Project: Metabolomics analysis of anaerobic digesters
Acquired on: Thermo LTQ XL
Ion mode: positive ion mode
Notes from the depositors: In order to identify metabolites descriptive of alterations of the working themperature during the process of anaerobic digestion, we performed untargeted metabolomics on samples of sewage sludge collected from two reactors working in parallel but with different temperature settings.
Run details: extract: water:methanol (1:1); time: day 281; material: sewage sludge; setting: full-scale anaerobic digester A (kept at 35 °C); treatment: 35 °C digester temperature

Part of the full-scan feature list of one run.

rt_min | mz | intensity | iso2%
2.22 | 79.989 | 3.2e5 | 6
2.25 | 287.116 | 1.7e4 | -
2.25 | 406.202 | 1.7e4 | -
2.26 | 79.029 | 8.4e3 | -
2.29 | 254.159 | 7.6e4 | -
2.32 | 219.122 | 4.0e4 | -
2.34 | 64.015 | 2.7e5 | -
2.35 | 59.060 | 2.5e5 | -
2.38 | 142.016 | 2.1e4 | -
2.38 | 272.170 | 1.0e4 | -
2.38 | 105.090 | 8.7e3 | -
2.41 | 79.989 | 4.0e5 | -
2.41 | 60.044 | 2.9e5 | -
2.41 | 59.060 | 2.8e5 | -
2.41 | 64.015 | 2.7e5 | -
2.43 | 324.069 | 1.2e4 | -
2.48 | 287.116 | 1.5e4 | -
2.48 | 243.287 | 8.4e3 | -
2.49 | 81.987 | 1.6e4 | -
2.49 | 82.052 | 8.3e3 | -
2.51 | 83.060 | 2.5e4 | -
2.55 | 59.060 | 2.8e5 | -
2.55 | 64.015 | 2.7e5 | -
2.55 | 242.284 | 5.4e4 | -
2.57 | 60.044 | 2.9e5 | -
2.57 | 165.113 | 9.0e3 | -
2.58 | 206.900 | 1.1e4 | -
2.58 | 204.903 | 1.0e4 | -
2.60 | 208.897 | 9.2e3 | -
2.64 | 64.015 | 2.5e5 | -
2.64 | 81.044 | 9.1e3 | -
2.64 | 733.997 | 8.9e3 | -
2.66 | 137.045 | 3.6e5 | -
2.66 | 147.043 | 1.0e4 | -
2.67 | 81.987 | 2.0e4 | -
2.67 | 114.091 | 1.2e4 | -
2.74 | 304.299 | 1.3e4 | -
2.77 | 59.060 | 2.8e5 | -
2.81 | 88.063 | 8.9e3 | -
2.83 | 259.115 | 1.5e4 | -
2.83 | 196.067 | 8.9e3 | -
2.83 | 424.363 | 8.6e3 | -
2.83 | 408.368 | 8.2e3 | -
2.83 | 710.069 | 8.1e3 | -
2.84 | 719.058 | 3.7e4 | -
2.84 | 502.373 | 2.1e4 | -
2.84 | 714.063 | 1.2e4 | -
2.84 | 512.414 | 8.4e3 | -
2.86 | 715.064 | 1.8e5 | -
2.86 | 285.046 | 6.4e4 | -
2.86 | 336.053 | 3.8e4 | -
2.86 | 342.044 | 2.3e4 | -
2.86 | 721.056 | 1.2e4 | -
2.86 | 289.040 | 1.2e4 | -
2.87 | 230.046 | 1.4e4 | -
2.89 | 136.061 | 5.3e4 | -
2.89 | 227.175 | 4.1e4 | -
2.90 | 526.430 | 1.5e4 | -
2.90 | 234.040 | 1.1e4 | -
2.92 | 305.157 | 2.7e4 | -
2.92 | 230.247 | 1.3e4 | -
2.92 | 452.394 | 8.7e3 | -
2.93 | 496.419 | 1.0e4 | -
2.93 | 105.090 | 8.4e3 | -
2.95 | 83.060 | 3.9e4 | -
2.95 | 101.070 | 1.5e4 | -
2.96 | 59.060 | 2.8e5 | -
2.96 | 179.040 | 1.1e5 | -
2.99 | 300.201 | 1.5e5 | -
3.02 | 283.175 | 5.8e4 | -
3.02 | 194.069 | 9.1e3 | -
3.05 | 83.060 | 3.4e4 | -
3.05 | 123.092 | 1.3e4 | -
3.07 | 60.044 | 2.0e5 | -
3.07 | 145.096 | 1.7e4 | -
3.12 | 88.075 | 1.6e5 | -
3.15 | 253.112 | 6.2e4 | -
3.15 | 114.091 | 1.2e4 | -
3.15 | 268.108 | 9.9e3 | -
3.16 | 60.044 | 1.8e5 | -
3.16 | 267.046 | 1.0e4 | -
3.18 | 79.989 | 1.6e5 | -
3.18 | 136.061 | 1.6e5 | -
3.18 | 214.016 | 1.4e4 | -
3.18 | 287.113 | 1.2e4 | -
3.21 | 137.043 | 2.9e4 | -
3.22 | 268.097 | 1.1e4 | -
3.24 | 60.044 | 1.9e5 | -
3.24 | 59.060 | 1.6e5 | -
3.25 | 88.075 | 2.5e5 | -
3.25 | 137.043 | 3.1e4 | -
3.27 | 181.027 | 1.9e4 | -
3.27 | 252.113 | 1.1e4 | -
3.27 | 253.106 | 1.0e4 | -
3.27 | 286.118 | 9.0e3 | -
3.30 | 69.044 | 1.9e5 | -
3.32 | 79.989 | 2.8e5 | -
3.32 | 269.107 | 1.2e5 | -
3.32 | 268.109 | 1.9e4 | -
3.33 | 60.044 | 2.2e5 | -
3.33 | 287.116 | 2.9e4 | -
3.33 | 111.066 | 1.3e4 | -
3.35 | 268.098 | 1.7e4 | -
3.35 | 321.131 | 8.1e3 | -
3.36 | 269.101 | 1.8e4 | -
3.38 | 64.015 | 1.9e5 | -
3.38 | 137.092 | 1.2e4 | -
3.38 | 137.064 | 9.4e3 | -
3.39 | 88.075 | 3.1e5 | -
3.39 | 148.096 | 3.6e4 | -
3.39 | 273.084 | 2.6e4 | -
3.39 | 288.110 | 2.1e4 | -
3.39 | 136.999 | 1.1e4 | -
3.41 | 81.987 | 1.2e4 | -
3.41 | 213.054 | 1.2e4 | -
3.42 | 69.044 | 2.5e5 | -
3.42 | 64.015 | 1.9e5 | -
3.42 | 287.116 | 2.7e4 | -
3.42 | 157.993 | 1.8e4 | -
3.42 | 137.051 | 1.5e4 | -
3.42 | 370.331 | 8.2e3 | -
3.44 | 154.072 | 1.1e4 | -
3.46 | 137.043 | 4.8e4 | -
3.46 | 137.065 | 9.1e3 | -
3.47 | 217.154 | 1.1e4 | -
3.50 | 88.075 | 3.3e5 | -
3.50 | 136.061 | 3.0e5 | -
3.50 | 199.038 | 9.4e3 | -
3.52 | 60.044 | 2.4e5 | -
3.52 | 268.110 | 2.5e4 | -
3.52 | 81.987 | 1.6e4 | -
3.52 | 252.115 | 9.9e3 | -
3.52 | 270.108 | 7.9e3 | -
3.53 | 79.989 | 3.6e5 | -
3.53 | 69.044 | 2.7e5 | -
3.53 | 287.116 | 3.2e4 | -
3.55 | 64.015 | 2.3e5 | -
3.55 | 175.001 | 3.1e4 | -
3.55 | 182.948 | 1.0e4 | -
3.55 | 96.921 | 9.7e3 | -
3.58 | 114.091 | 1.2e4 | -
3.58 | 200.902 | 9.7e3 | -
3.59 | 268.096 | 1.6e4 | -
3.59 | 268.111 | 1.2e4 | -
3.61 | 136.061 | 3.6e5 | -
3.61 | 88.075 | 3.4e5 | -
3.61 | 64.015 | 1.9e5 | -
3.61 | 136.999 | 1.3e4 | -
3.61 | 711.070 | 1.2e4 | -
3.61 | 159.027 | 8.8e3 | -
3.63 | 137.068 | 8.2e3 | -
3.66 | 79.989 | 3.5e5 | -
3.66 | 272.100 | 2.1e4 | -
3.66 | 275.075 | 8.9e3 | -
3.69 | 224.114 | 2.0e4 | -
3.70 | 138.042 | 4.5e4 | -
3.70 | 146.980 | 2.0e4 | -
3.70 | 141.032 | 1.2e4 | -
3.72 | 137.068 | 1.2e4 | -
3.75 | 287.116 | 3.2e4 | -
3.75 | 203.139 | 1.4e4 | -
3.75 | 51.193 | 8.7e3 | -
3.77 | 136.061 | 3.8e5 | -
3.77 | 69.044 | 2.7e5 | -
3.77 | 242.284 | 9.7e3 | -
3.78 | 64.015 | 2.2e5 | -
3.78 | 81.987 | 1.5e4 | -
3.80 | 163.017 | 3.7e4 | -
3.81 | 137.049 | 4.8e4 | -
3.84 | 88.075 | 3.5e5 | -
3.84 | 69.044 | 2.5e5 | -
3.84 | 137.068 | 1.4e4 | -
3.84 | 137.058 | 8.6e3 | -
3.86 | 137.022 | 1.7e4 | -
3.86 | 137.064 | 1.3e4 | -
3.86 | 118.086 | 9.9e3 | -
3.87 | 79.989 | 2.9e5 | -
3.87 | 359.068 | 1.1e4 | -
3.87 | 179.972 | 1.1e4 | -
3.87 | 356.041 | 9.3e3 | -
3.92 | 253.093 | 3.0e5 | -
3.92 | 69.044 | 2.5e5 | -
3.92 | 138.049 | 2.3e5 | -
3.92 | 137.064 | 1.5e4 | -
3.92 | 358.368 | 8.0e3 | -
3.94 | 59.060 | 1.3e5 | -
3.94 | 137.068 | 9.6e3 | -
3.98 | 79.989 | 3.1e5 | -
3.98 | 60.044 | 2.6e5 | -
3.98 | 254.096 | 2.2e4 | -
3.98 | 140.081 | 1.5e4 | -
4.00 | 88.075 | 3.6e5 | -
4.00 | 123.092 | 9.1e3 | -
4.01 | 388.147 | 1.4e4 | -
4.01 | 340.161 | 9.6e3 | -
4.05 | 79.989 | 3.5e5 | -
4.05 | 137.043 | 4.1e4 | -
4.05 | 137.050 | 2.0e4 | -
4.05 | 143.081 | 1.1e4 | -
4.06 | 235.082 | 1.0e4 | -
4.08 | 69.044 | 2.7e5 | -
4.08 | 291.048 | 4.9e4 | -
4.08 | 287.116 | 3.7e4 | -
4.08 | 81.987 | 1.7e4 | -
4.11 | 505.178 | 1.6e4 | -
4.11 | 397.294 | 9.5e3 | -
4.15 | 79.989 | 3.6e5 | -
4.15 | 60.044 | 2.5e5 | -
4.15 | 69.044 | 2.4e5 | -
4.15 | 137.043 | 4.4e4 | -
4.19 | 88.075 | 3.5e5 | -
4.20 | 114.091 | 1.0e4 | -
4.23 | 60.044 | 3.0e5 | -
4.26 | 88.075 | 3.6e5 | -
4.26 | 59.060 | 1.4e5 | -
4.28 | 79.989 | 3.3e5 | -
4.28 | 311.146 | 1.1e4 | -
4.30 | 74.096 | 4.6e4 | -
4.30 | 81.988 | 2.0e4 | -
4.31 | 60.044 | 2.8e5 | -
4.31 | 101.071 | 3.2e4 | -
4.34 | 137.043 | 6.5e4 | -
4.34 | 521.173 | 9.5e3 | -
4.34 | 81.044 | 9.1e3 | -
4.36 | 79.989 | 3.9e5 | -
4.36 | 377.145 | 6.1e4 | -
4.36 | 221.113 | 9.4e3 | -
4.36 | 372.347 | 9.3e3 | -
4.36 | 114.091 | 9.3e3 | -
4.39 | 88.075 | 3.7e5 | -
4.39 | 69.044 | 2.1e5 | -
4.42 | 79.989 | 3.5e5 | -
4.42 | 164.037 | 1.4e4 | -
4.44 | 137.051 | 1.5e4 | -
4.45 | 99.055 | 8.0e3 | -
4.50 | 142.016 | 6.0e4 | -
4.53 | 60.044 | 2.8e5 | -
4.53 | 64.015 | 2.7e5 | -
4.53 | 59.060 | 1.5e5 | -
4.53 | 244.190 | 6.7e4 | -
4.53 | 226.180 | 2.1e4 | -
4.53 | 327.201 | 1.5e4 | -
4.53 | 213.054 | 1.4e4 | -
4.53 | 350.326 | 9.8e3 | -
4.53 | 113.070 | 9.4e3 | -
4.54 | 344.228 | 9.9e4 | -
4.54 | 306.264 | 1.5e4 | -
4.54 | 100.112 | 8.3e3 | -
4.58 | 69.044 | 2.5e5 | -
4.58 | 137.043 | 3.1e4 | -
4.59 | 136.061 | 3.3e5 | -
4.62 | 365.157 | 1.6e4 | -
4.62 | 345.231 | 1.3e4 | -
4.62 | 105.042 | 9.7e3 | -
4.62 | 80.947 | 7.9e3 | -
4.64 | 139.050 | 2.9e4 | -
4.64 | 141.065 | 1.1e4 | -
4.64 | 230.175 | 9.7e3 | -
4.65 | 60.044 | 2.9e5 | -
4.67 | 114.091 | 9.8e3 | -
4.70 | 242.080 | 3.3e4 | -
4.72 | 60.044 | 2.9e5 | -
4.72 | 69.044 | 2.5e5 | -
4.73 | 64.015 | 2.3e5 | -
4.73 | 300.053 | 1.0e4 | -
4.75 | 60.044 | 3.0e5 | -
4.75 | 159.043 | 9.2e4 | -
4.75 | 242.284 | 8.5e3 | -
4.75 | 452.394 | 8.1e3 | -
4.76 | 287.117 | 4.8e4 | -
4.76 | 99.055 | 9.8e3 | -
4.78 | 88.075 | 4.0e5 | -
4.78 | 60.044 | 2.8e5 | -
4.78 | 225.054 | 6.2e4 | -
4.78 | 397.294 | 9.3e3 | -
4.81 | 64.015 | 2.9e5 | -
4.82 | 118.086 | 8.6e3 | -
4.87 | 89.079 | 9.9e3 | -
4.87 | 73.039 | 9.4e3 | -
4.89 | 69.044 | 2.9e5 | -
4.89 | 83.060 | 3.2e4 | -
4.92 | 259.107 | 1.2e4 | -
4.93 | 64.015 | 3.2e5 | -
4.93 | 137.043 | 1.8e4 | -
4.95 | 88.075 | 3.9e5 | -
4.95 | 59.060 | 1.8e5 | -
4.95 | 502.373 | 1.8e4 | -
4.95 | 131.117 | 8.9e3 | -
5.03 | 468.389 | 8.6e3 | -
5.04 | 164.110 | 1.7e5 | -
5.04 | 126.066 | 4.0e4 | -
5.04 | 89.079 | 1.1e4 | -
5.04 | 81.044 | 8.0e3 | -
5.07 | 69.044 | 2.9e5 | -
5.10 | 60.044 | 3.5e5 | -
5.10 | 59.060 | 1.9e5 | -
5.14 | 129.065 | 1.2e4 | -
5.17 | 59.060 | 2.3e5 | -
5.17 | 287.117 | 6.4e4 | -
5.17 | 105.042 | 8.5e3 | -
5.18 | 171.149 | 6.2e4 | -
5.18 | 371.298 | 1.2e4 | -
5.18 | 179.972 | 1.2e4 | -
5.18 | 124.087 | 1.0e4 | -
5.18 | 165.113 | 1.0e4 | -
5.18 | 113.071 | 1.0e4 | -
5.18 | 112.050 | 9.2e3 | -
5.20 | 111.066 | 3.4e4 | -
5.20 | 242.113 | 2.9e4 | -
5.21 | 307.044 | 5.1e4 | -
5.21 | 137.043 | 1.7e4 | -
5.21 | 286.106 | 7.8e3 | -
5.24 | 268.097 | 1.6e4 | -
5.24 | 496.420 | 8.1e3 | -
5.26 | 291.070 | 1.0e4 | -
5.26 | 372.036 | 9.6e3 | -
5.28 | 69.044 | 2.9e5 | -
5.28 | 59.060 | 2.7e5 | -
5.28 | 161.091 | 2.5e4 | -
5.29 | 88.075 | 3.8e5 | -
5.31 | 263.009 | 1.1e4 | -
5.32 | 60.044 | 3.1e5 | -
5.32 | 284.099 | 1.9e4 | -
5.32 | 99.055 | 1.1e4 | -
5.32 | 137.050 | 9.2e3 | -
5.34 | 266.088 | 1.3e4 | -
5.35 | 112.895 | 9.7e3 | -
5.37 | 88.075 | 4.0e5 | -
5.37 | 60.044 | 3.7e5 | -
5.37 | 144.982 | 1.0e5 | -
5.37 | 96.921 | 1.5e4 | -
5.37 | 114.091 | 1.2e4 | -
5.37 | 168.933 | 9.7e3 | -
5.37 | 168.068 | 9.4e3 | -
5.37 | 397.294 | 9.2e3 | -
5.38 | 73.039 | 8.0e3 | -
5.40 | 59.060 | 2.9e5 | -
5.40 | 136.061 | 3.5e4 | -
5.40 | 165.113 | 1.4e4 | -
5.41 | 113.071 | 1.3e4 | -
5.41 | 179.972 | 1.1e4 | -
5.43 | 81.044 | 1.3e4 | -
5.43 | 113.045 | 8.1e3 | -
5.44 | 60.044 | 3.4e5 | -
5.44 | 370.295 | 4.1e4 | -
5.44 | 163.017 | 2.6e4 | -
5.44 | 111.066 | 2.4e4 | -
5.44 | 143.081 | 1.8e4 | -
5.44 | 114.091 | 1.6e4 | -
5.44 | 162.946 | 1.4e4 | -
5.44 | 99.055 | 1.1e4 | -
5.44 | 512.414 | 7.9e3 | -
5.46 | 88.075 | 3.9e5 | -
5.46 | 69.044 | 3.4e5 | -
5.46 | 175.107 | 2.4e4 | -
5.51 | 228.195 | 9.1e3 | -
5.51 | 73.039 | 8.8e3 | -
5.52 | 88.075 | 4.0e5 | -
5.52 | 207.159 | 1.1e4 | -
5.52 | 288.116 | 9.8e3 | -
5.52 | 380.191 | 9.0e3 | -
5.54 | 182.948 | 1.7e4 | -
5.54 | 374.238 | 8.3e3 | -
5.55 | 60.044 | 3.3e5 | -
5.55 | 251.077 | 1.6e4 | -
5.58 | 165.109 | 9.1e3 | -
5.60 | 269.080 | 6.0e4 | -
5.61 | 388.254 | 1.2e5 | -
5.61 | 105.042 | 1.8e4 | -
5.61 | 166.974 | 1.4e4 | -
5.61 | 546.399 | 8.8e3 | -
5.63 | 69.044 | 3.3e5 | -
5.63 | 112.050 | 1.7e4 | -
5.63 | 286.106 | 1.1e4 | -
5.64 | 144.982 | 1.6e5 | -
5.64 | 129.102 | 7.9e3 | -
5.66 | 251.069 | 1.6e4 | -
5.67 | 60.044 | 3.6e5 | -
5.67 | 364.211 | 1.0e4 | -
5.69 | 181.027 | 1.7e4 | -
5.69 | 166.072 | 1.0e4 | -
5.71 | 198.922 | 1.2e4 | -
5.71 | 251.185 | 7.9e3 | -
5.72 | 286.122 | 1.2e4 | -
5.72 | 210.079 | 8.8e3 | -
5.74 | 289.113 | 7.9e3 | -
5.75 | 69.044 | 3.8e5 | -
5.75 | 60.044 | 3.8e5 | -
5.75 | 144.982 | 1.7e5 | -
5.75 | 83.060 | 3.8e4 | -
5.75 | 111.066 | 2.2e4 | -
5.75 | 152.959 | 1.7e4 | -
5.75 | 288.117 | 1.3e4 | -
5.77 | 409.183 | 2.2e4 | -
5.78 | 73.039 | 9.7e3 | -
5.80 | 268.097 | 2.3e4 | -
5.80 | 286.108 | 2.3e4 | -
5.80 | 286.106 | 1.9e4 | -
5.81 | 260.933 | 1.4e4 | -
5.81 | 325.072 | 1.1e4 | -
